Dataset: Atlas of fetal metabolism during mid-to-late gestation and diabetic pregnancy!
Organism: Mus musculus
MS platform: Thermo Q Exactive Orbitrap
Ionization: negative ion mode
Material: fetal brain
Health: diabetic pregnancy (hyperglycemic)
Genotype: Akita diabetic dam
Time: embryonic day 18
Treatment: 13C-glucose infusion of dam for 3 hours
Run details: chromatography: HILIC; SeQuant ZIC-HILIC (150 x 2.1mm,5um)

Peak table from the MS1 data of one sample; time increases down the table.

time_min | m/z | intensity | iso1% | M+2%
12.72 | 173.097 | 1.6e4 | - | -
12.72 | 215.081 | 1.6e4 | - | -
12.72 | 313.930 | 1.4e4 | - | -
12.72 | 388.891 | 1.3e4 | - | -
12.72 | 329.071 | 1.2e4 | - | -
12.72 | 385.161 | 1.2e4 | - | -
12.78 | 213.083 | 9.2e4 | - | -
12.78 | 235.078 | 9.1e4 | - | -
12.78 | 229.061 | 7.7e4 | - | -
12.78 | 293.063 | 6.6e4 | - | -
12.78 | 178.059 | 6.0e4 | - | -
12.78 | 253.076 | 5.9e4 | 13 | -
12.78 | 279.068 | 5.7e4 | - | -
12.78 | 257.086 | 5.1e4 | - | -
12.78 | 295.033 | 4.2e4 | - | -
12.78 | 173.044 | 3.3e4 | - | -
12.78 | 319.048 | 2.8e4 | - | -
12.78 | 343.062 | 2.8e4 | - | -
12.78 | 290.893 | 2.1e4 | - | -
12.78 | 391.166 | 1.9e4 | - | -
12.78 | 341.191 | 1.5e4 | - | -
12.78 | 295.042 | 1.3e4 | - | -
12.78 | 407.048 | 1.3e4 | - | -
12.78 | 94.982 | 1.3e4 | - | -
12.78 | 234.921 | 1.2e4 | - | -
12.78 | 262.077 | 1.2e4 | - | -
12.83 | 154.946 | 1.1e5 | - | -
12.83 | 173.956 | 1.1e5 | 16 | -
12.83 | 182.898 | 1.0e5 | - | -
12.83 | 301.050 | 4.9e4 | - | -
12.83 | 315.044 | 2.4e4 | - | -
12.83 | 308.057 | 2.4e4 | - | -
12.83 | 335.026 | 2.1e4 | - | -
12.83 | 222.084 | 1.5e4 | - | -
12.83 | 293.050 | 1.4e4 | - | -
12.83 | 381.202 | 1.4e4 | - | -
12.83 | 145.061 | 1.1e4 | - | -
12.89 | 180.951 | 1.3e4 | - | -
12.94 | 232.924 | 1.1e5 | - | -
12.94 | 174.954 | 7.2e4 | - | -
12.94 | 124.006 | 4.1e4 | - | -
12.94 | 174.946 | 3.1e4 | - | -
12.94 | 172.982 | 1.1e4 | - | -
13.00 | 152.926 | 2.5e4 | - | -
13.05 | 187.119 | 1.9e5 | 7 | -
13.05 | 112.936 | 4.1e4 | - | -
13.05 | 209.101 | 2.8e4 | - | -
13.05 | 310.902 | 2.3e4 | - | -
13.05 | 94.970 | 1.9e4 | - | -
13.05 | 233.924 | 1.7e4 | - | -
13.05 | 240.870 | 1.2e4 | - | -
13.11 | 317.873 | 1.8e4 | - | -
13.11 | 83.993 | 1.3e4 | - | -
13.17 | 182.956 | 6.2e4 | - | -
13.17 | 298.913 | 3.0e4 | - | -
13.17 | 328.058 | 1.2e4 | - | -
13.22 | 449.104 | 1.2e5 | 24 | 14
13.22 | 118.950 | 4.1e4 | - | -
13.22 | 220.935 | 2.9e4 | - | -
13.22 | 224.048 | 2.5e4 | - | -
13.22 | 471.087 | 2.5e4 | - | -
13.22 | 286.013 | 1.5e4 | - | -
13.22 | 197.957 | 1.3e4 | - | -
13.28 | 94.992 | 1.7e5 | - | -
13.28 | 198.953 | 5.1e4 | - | -
13.28 | 258.921 | 3.5e4 | - | -
13.28 | 268.071 | 3.0e4 | - | -
13.28 | 172.975 | 2.5e4 | - | -
13.28 | 136.961 | 2.5e4 | - | -
13.28 | 184.952 | 1.8e4 | - | -
13.28 | 238.888 | 1.7e4 | - | -
13.28 | 76.990 | 1.6e4 | - | -
13.28 | 320.896 | 1.6e4 | - | -
13.28 | 117.039 | 1.4e4 | - | -
13.35 | 176.941 | 3.8e4 | 15 | -
13.35 | 132.983 | 3.6e4 | - | -
13.35 | 196.928 | 1.7e4 | - | -
13.35 | 134.981 | 1.1e4 | - | -
13.40 | 182.937 | 9.6e4 | - | -
13.40 | 184.933 | 3.0e4 | - | -
13.40 | 94.969 | 2.3e4 | - | -
13.46 | 136.948 | 3.7e4 | - | -
13.46 | 192.919 | 3.0e4 | - | -
13.46 | 214.933 | 2.5e4 | - | -
13.46 | 290.016 | 1.5e4 | - | -
13.52 | 182.940 | 2.7e4 | - | -
13.52 | 174.940 | 1.6e4 | - | -
13.52 | 258.891 | 1.5e4 | - | -
13.58 | 182.898 | 9.6e4 | - | -
13.58 | 158.943 | 4.9e4 | - | -
13.58 | 184.894 | 3.1e4 | - | -
13.58 | 184.989 | 3.0e4 | - | -
13.64 | 182.991 | 8.8e4 | - | -
13.64 | 182.938 | 7.4e4 | - | -
13.64 | 194.939 | 2.9e4 | - | -
13.64 | 156.938 | 1.7e4 | - | -
13.76 | 182.980 | 1.7e4 | - | -
13.82 | 260.873 | 1.5e5 | - | -
13.82 | 118.941 | 7.7e4 | - | -
13.82 | 182.956 | 7.0e4 | - | -
13.82 | 282.855 | 4.3e4 | - | -
13.82 | 182.930 | 4.2e4 | - | -
13.82 | 300.853 | 2.5e4 | - | -
13.82 | 182.998 | 2.3e4 | - | -
13.82 | 138.931 | 1.7e4 | - | -
13.82 | 280.860 | 1.6e4 | - | -
13.82 | 146.920 | 1.3e4 | - | -
13.82 | 276.847 | 1.2e4 | - | -
13.88 | 170.996 | 1.0e5 | - | -
13.88 | 208.934 | 1.9e4 | - | -
13.88 | 278.871 | 1.6e4 | - | -
13.88 | 378.842 | 1.5e4 | - | -
13.88 | 240.895 | 1.3e4 | - | -
13.88 | 322.848 | 1.2e4 | - | -
13.88 | 294.849 | 1.1e4 | - | -
13.94 | 182.989 | 8.1e4 | - | -
14.00 | 358.837 | 3.4e4 | - | -
14.00 | 297.152 | 1.2e4 | - | -
14.06 | 406.902 | 1.3e5 | 20 | 12
14.06 | 158.924 | 1.2e5 | - | -
14.06 | 185.028 | 3.3e4 | - | -
14.06 | 362.821 | 2.8e4 | - | -
14.06 | 380.819 | 2.0e4 | - | -
14.06 | 139.006 | 1.7e4 | - | -
14.06 | 320.862 | 1.5e4 | - | -
14.06 | 186.903 | 1.3e4 | - | -
14.11 | 340.839 | 1.1e5 | - | -
14.11 | 183.029 | 9.8e4 | - | -
14.11 | 178.914 | 2.8e4 | - | -
14.11 | 95.004 | 2.2e4 | - | -
14.11 | 484.879 | 1.4e4 | - | -
14.24 | 182.979 | 1.9e4 | - | -
14.29 | 182.937 | 8.9e4 | - | -
14.29 | 182.987 | 6.1e4 | - | -
14.41 | 182.897 | 9.4e4 | - | -
14.41 | 184.893 | 3.0e4 | - | -
14.41 | 305.994 | 1.2e4 | - | -
14.47 | 206.046 | 7.3e4 | - | -
14.47 | 250.036 | 6.2e4 | - | -
14.47 | 182.931 | 3.8e4 | - | -
14.47 | 184.937 | 1.8e4 | - | -
14.47 | 152.970 | 1.8e4 | - | -
14.53 | 150.937 | 1.8e4 | - | -
14.59 | 235.953 | 6.8e4 | - | -
14.59 | 168.948 | 1.3e4 | - | -
14.65 | 398.824 | 6.9e4 | - | -
14.65 | 209.892 | 2.1e4 | - | -
14.65 | 190.918 | 1.8e4 | - | -
14.65 | 420.806 | 1.2e4 | - | -
14.71 | 182.988 | 7.0e4 | - | -
14.71 | 182.997 | 2.5e4 | - | -
14.71 | 94.955 | 1.4e4 | - | -
14.71 | 75.993 | 1.4e4 | - | -
14.76 | 272.916 | 1.2e4 | - | -
14.83 | 134.960 | 6.2e4 | - | -
14.83 | 350.894 | 1.2e4 | - | -
14.89 | 140.964 | 1.6e5 | - | -
14.89 | 238.948 | 2.0e4 | - | -
14.89 | 172.916 | 1.9e4 | - | -
14.89 | 165.942 | 1.6e4 | - | -
14.89 | 276.926 | 1.3e4 | - | -
14.89 | 348.861 | 1.2e4 | - | -
14.95 | 148.961 | 3.8e4 | - | -
15.00 | 182.899 | 8.7e4 | - | -
15.00 | 74.992 | 8.5e4 | - | -
15.00 | 372.876 | 2.3e4 | - | -
15.00 | 212.950 | 1.8e4 | - | -
15.06 | 188.953 | 2.8e4 | - | -
15.06 | 182.981 | 1.4e4 | - | -
15.13 | 328.924 | 1.7e5 | 17 | 10
15.13 | 392.863 | 2.6e4 | - | -
15.13 | 142.962 | 2.3e4 | - | -
15.13 | 152.982 | 2.1e4 | - | -
15.18 | 183.028 | 9.0e4 | - | -
15.18 | 158.975 | 2.8e4 | - | -
15.18 | 315.885 | 1.4e4 | - | -
15.24 | 250.947 | 2.0e5 | - | -
15.24 | 251.947 | 2.3e4 | - | -
15.24 | 184.937 | 1.2e4 | - | -
15.24 | 330.859 | 1.2e4 | - | -
15.30 | 156.942 | 1.9e5 | - | -
15.30 | 256.890 | 2.0e4 | - | -
15.30 | 312.910 | 1.4e4 | - | -
15.30 | 388.853 | 1.3e4 | - | -
15.36 | 252.943 | 1.8e4 | - | -
15.36 | 123.945 | 1.7e4 | - | -
15.42 | 154.959 | 4.3e4 | - | -
15.42 | 182.943 | 1.7e4 | - | -
15.42 | 154.971 | 1.5e4 | - | -
15.48 | 328.887 | 1.3e4 | - | -
15.54 | 172.969 | 1.8e5 | - | -
15.54 | 141.965 | 2.2e4 | - | -
15.54 | 316.881 | 1.2e4 | - | -
15.59 | 354.878 | 4.9e4 | - | -
15.59 | 280.905 | 3.1e4 | - | -
15.65 | 254.919 | 1.3e5 | - | -
15.65 | 314.886 | 7.7e4 | - | -
15.65 | 206.937 | 2.8e4 | - | -
15.65 | 336.867 | 2.7e4 | - | -
15.65 | 414.844 | 2.6e4 | - | -
